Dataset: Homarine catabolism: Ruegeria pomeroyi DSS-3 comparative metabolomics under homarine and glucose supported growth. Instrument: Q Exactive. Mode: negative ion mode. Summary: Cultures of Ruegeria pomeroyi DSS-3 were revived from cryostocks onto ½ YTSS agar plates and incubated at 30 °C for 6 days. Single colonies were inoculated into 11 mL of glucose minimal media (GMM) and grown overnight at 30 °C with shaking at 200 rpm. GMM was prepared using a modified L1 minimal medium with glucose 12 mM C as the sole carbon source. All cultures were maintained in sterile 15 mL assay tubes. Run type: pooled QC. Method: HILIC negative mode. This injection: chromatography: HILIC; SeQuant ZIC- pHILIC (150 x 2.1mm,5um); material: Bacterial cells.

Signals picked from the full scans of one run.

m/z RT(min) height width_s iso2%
191.0555 10.83 2.9e5 9 -
186.0401 10.83 8.0e4 14 -
202.0728 10.83 5.1e4 13 -
61.0360 10.85 1.1e5 6 -
96.0555 10.85 6.0e4 24 -
156.9957 10.85 5.1e4 16 -
298.9898 10.85 4.4e4 10 -
194.9053 10.87 2.5e5 44 -
134.0350 10.87 1.7e5 7 -
133.0509 10.87 1.1e5 7 -
198.0780 10.87 6.4e4 27 -
84.9895 10.87 5.1e4 49 -
107.0371 10.87 4.8e4 16 -
121.0283 10.88 2.9e5 6 -
288.1202 10.88 2.4e5 11 -
167.0569 10.88 4.1e4 20 -
61.0015 10.90 1.9e5 4 -
179.0554 10.90 9.8e4 18 -
294.8881 10.90 7.3e4 12 -
98.0599 10.92 1.8e5 11 -
61.0158 10.92 9.4e4 10 -
316.0162 10.92 6.2e4 6 -
208.0223 10.92 5.8e4 11 -
221.1543 10.92 5.4e4 29 -
217.0292 10.92 4.3e4 13 -
116.0342 10.92 4.1e4 17 -
173.0450 10.93 1.4e5 12 -
165.0774 10.93 3.9e4 11 -
143.0340 10.95 5.6e4 36 -
61.0270 10.95 4.6e4 10 -
61.0164 10.97 1.3e5 10 -
215.0324 10.97 1.0e5 22 -
123.9157 10.98 3.7e4 11 -
131.0354 11.00 1.7e5 5 -
61.0177 11.00 9.7e4 12 -
61.0091 11.00 5.0e4 16 -
112.0141 11.00 4.2e4 27 -
171.1382 11.01 5.4e4 28 -
68.9945 11.03 5.5e4 24 -
87.0188 11.06 6.3e4 25 -
362.9913 11.06 5.6e4 14 -
88.0392 11.08 1.2e5 11 -
341.0089 11.08 9.4e4 17 -
61.9980 11.09 1.3e5 23 -
207.0358 11.09 9.0e4 16 -
199.1698 11.09 6.6e4 44 -
183.0170 11.09 6.6e4 11 -
91.0580 11.10 4.1e5 9 -
112.0140 11.10 6.1e4 19 -
335.0950 11.12 9.2e4 9 -
378.9936 11.12 7.4e4 10 -
509.0604 11.12 5.7e4 10 -
134.0712 11.12 3.7e4 16 -
397.0043 11.14 3.2e5 13 15
122.0348 11.14 1.4e5 8 -
61.0260 11.14 8.6e4 14 -
101.0708 11.14 5.4e4 10 -
291.1310 11.14 5.3e4 6 -
229.0439 11.14 4.7e4 10 -
108.0385 11.14 4.2e4 9 -
146.0579 11.15 9.2e4 11 -
350.0441 11.15 7.6e4 6 -
149.0459 11.15 7.4e4 10 -
210.0781 11.15 7.3e4 10 -
519.0920 11.15 7.0e4 9 -
481.1642 11.15 6.9e4 7 -
133.0396 11.15 6.7e4 18 -
202.0728 11.15 6.3e4 8 -
119.0239 11.15 5.5e4 13 -
116.0242 11.15 5.0e4 19 -
329.0870 11.15 4.8e4 7 -
84.0442 11.15 4.3e4 4 -
474.9819 11.15 4.3e4 4 -
201.0187 11.15 4.2e4 12 -
242.0515 11.15 3.7e4 6 -
325.1252 11.17 2.0e5 14 -
346.0557 11.17 1.5e5 13 -
353.0593 11.17 1.1e5 6 -
227.2012 11.17 4.4e4 13 -
103.9977 11.18 4.5e4 8 -
89.0132 11.20 5.0e4 8 -
74.9926 11.20 5.0e4 7 -
135.0554 11.20 4.9e4 9 -
417.1918 11.20 4.4e4 8 -
161.0448 11.21 1.2e5 52 -
373.0229 11.21 6.7e4 12 -
194.9393 11.24 1.6e5 10 -
312.8988 11.24 5.0e4 7 -
160.0507 11.24 3.7e4 8 -
116.9274 11.26 1.4e5 17 -
89.0232 11.26 1.4e5 13 -
61.0166 11.26 1.3e5 10 -
101.0232 11.26 1.3e5 36 -
113.0232 11.26 9.6e4 18 -
540.0540 11.26 8.7e4 17 -
292.8915 11.28 2.1e5 11 -
71.0126 11.28 1.5e5 21 -
293.8910 11.28 5.1e4 7 -
122.9665 11.28 3.8e4 8 -
370.8685 11.29 6.5e4 8 -
